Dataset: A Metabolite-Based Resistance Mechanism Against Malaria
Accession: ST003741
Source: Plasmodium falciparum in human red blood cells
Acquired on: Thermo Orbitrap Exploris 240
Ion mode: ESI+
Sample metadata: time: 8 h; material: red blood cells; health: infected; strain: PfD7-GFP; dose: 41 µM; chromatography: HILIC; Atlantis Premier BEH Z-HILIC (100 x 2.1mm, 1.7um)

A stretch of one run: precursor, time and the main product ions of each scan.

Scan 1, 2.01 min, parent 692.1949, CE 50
s [>30%]: 226.157 / 252.951 / 498.161 / 614.182

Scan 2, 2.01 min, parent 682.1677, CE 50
s [>30%]: 87.225 / 164.425 / 221.705 / 519.147 / 592.167

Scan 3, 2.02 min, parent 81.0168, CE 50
s [>30%]: 81.017
m [5-30%]: 63.006 / 65.993
w [<5%]: 42.034

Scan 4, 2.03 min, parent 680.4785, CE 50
s [>30%]: 124.201 / 155.698 / 362.701 / 565.572

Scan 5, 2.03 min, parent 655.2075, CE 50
s [>30%]: 84.781 / 87.395 / 94.733 / 230.107 / 286.856 / 301.635 / 348.590

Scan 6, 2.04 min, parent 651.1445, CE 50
s [>30%]: 482.119 / 483.128 / 497.145 / 498.148 / 557.162 / 615.168
m [5-30%]: 113.019 / 118.987 / 481.110 / 496.136 / 541.132 / 542.144 / 555.156 / 556.156 / 592.132 / 616.175 / 651.151

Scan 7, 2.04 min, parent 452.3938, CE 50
s [>30%]: 54.750 / 75.132 / 89.060 / 98.087 / 99.751 / 104.194

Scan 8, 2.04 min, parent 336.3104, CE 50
s [>30%]: 60.058 / 75.206 / 123.614 / 285.766 / 325.997

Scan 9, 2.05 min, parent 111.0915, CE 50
s [>30%]: 111.092
m [5-30%]: 70.065

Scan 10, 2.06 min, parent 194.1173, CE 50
s [>30%]: 58.065 / 107.049 / 135.044 / 194.118

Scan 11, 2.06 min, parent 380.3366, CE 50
s [>30%]: 50.399 / 60.033 / 78.285 / 81.203 / 89.060 / 97.560 / 176.685 / 226.293 / 238.935 / 261.600

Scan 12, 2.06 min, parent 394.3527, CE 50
s [>30%]: 73.698 / 92.077 / 130.646 / 149.380 / 214.829 / 219.688 / 394.348

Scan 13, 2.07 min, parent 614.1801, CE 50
s [>30%]: 495.147 / 496.154 / 555.167 / 614.181
m [5-30%]: 466.107 / 480.121 / 481.131
w [<5%]: 465.099 / 467.116 / 479.113 / 482.138 / 494.136

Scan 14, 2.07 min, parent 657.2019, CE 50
s [>30%]: 274.875 / 281.241 / 312.917 / 360.845 / 363.800 / 557.172

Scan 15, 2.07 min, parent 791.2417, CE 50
s [>30%]: 137.877 / 247.071 / 498.149 / 557.165 / 616.182 / 689.834

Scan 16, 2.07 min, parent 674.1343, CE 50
s [>30%]: 497.144 / 498.147 / 557.162 / 616.170
m [5-30%]: 84.880 / 90.076 / 319.188

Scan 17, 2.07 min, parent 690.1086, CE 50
s [>30%]: 86.067 / 357.264 / 498.151 / 557.163 / 616.181

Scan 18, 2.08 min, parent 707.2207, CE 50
s [>30%]: 312.705 / 405.443 / 498.147 / 538.888 / 617.182

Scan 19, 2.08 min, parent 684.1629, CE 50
s [>30%]: 521.139 / 594.168
m [5-30%]: 162.913 / 497.143 / 498.150 / 507.543 / 550.179 / 562.167 / 579.151 / 612.180 / 638.160 / 656.173
w [<5%]: 157.065 / 351.689

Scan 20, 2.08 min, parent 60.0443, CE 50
s [>30%]: 43.018 / 60.044
w [<5%]: 42.034

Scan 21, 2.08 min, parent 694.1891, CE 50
s [>30%]: 498.149 / 557.163 / 616.175
m [5-30%]: 126.161 / 468.107 / 483.125 / 497.142

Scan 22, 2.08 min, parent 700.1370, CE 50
s [>30%]: 76.226 / 88.348 / 105.165 / 165.501 / 244.563 / 269.299 / 610.140

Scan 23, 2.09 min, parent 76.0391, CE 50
s [>30%]: 76.040
m [5-30%]: 62.799

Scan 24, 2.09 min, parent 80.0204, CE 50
s [>30%]: 42.034 / 62.014 / 63.998 / 64.997 / 65.001 / 80.020

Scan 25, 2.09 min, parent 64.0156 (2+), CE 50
s [>30%]: 42.771 / 48.648 / 62.202 / 116.072

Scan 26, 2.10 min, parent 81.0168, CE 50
s [>30%]: 81.017
m [5-30%]: 63.006 / 65.993
w [<5%]: 42.034 / 64.014

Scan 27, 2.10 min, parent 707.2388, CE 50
s [>30%]: 89.400 / 196.586 / 379.206 / 617.178

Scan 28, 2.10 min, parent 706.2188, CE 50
s [>30%]: 498.148 / 557.165 / 616.183
m [5-30%]: 94.874 / 99.045 / 458.870 / 615.881 / 643.568

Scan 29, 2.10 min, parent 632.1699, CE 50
s [>30%]: 83.403 / 91.838 / 139.792 / 471.135 / 573.161 / 632.174

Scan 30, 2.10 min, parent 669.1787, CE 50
s [>30%]: 498.150 / 557.169 / 616.176
m [5-30%]: 86.875 / 94.918
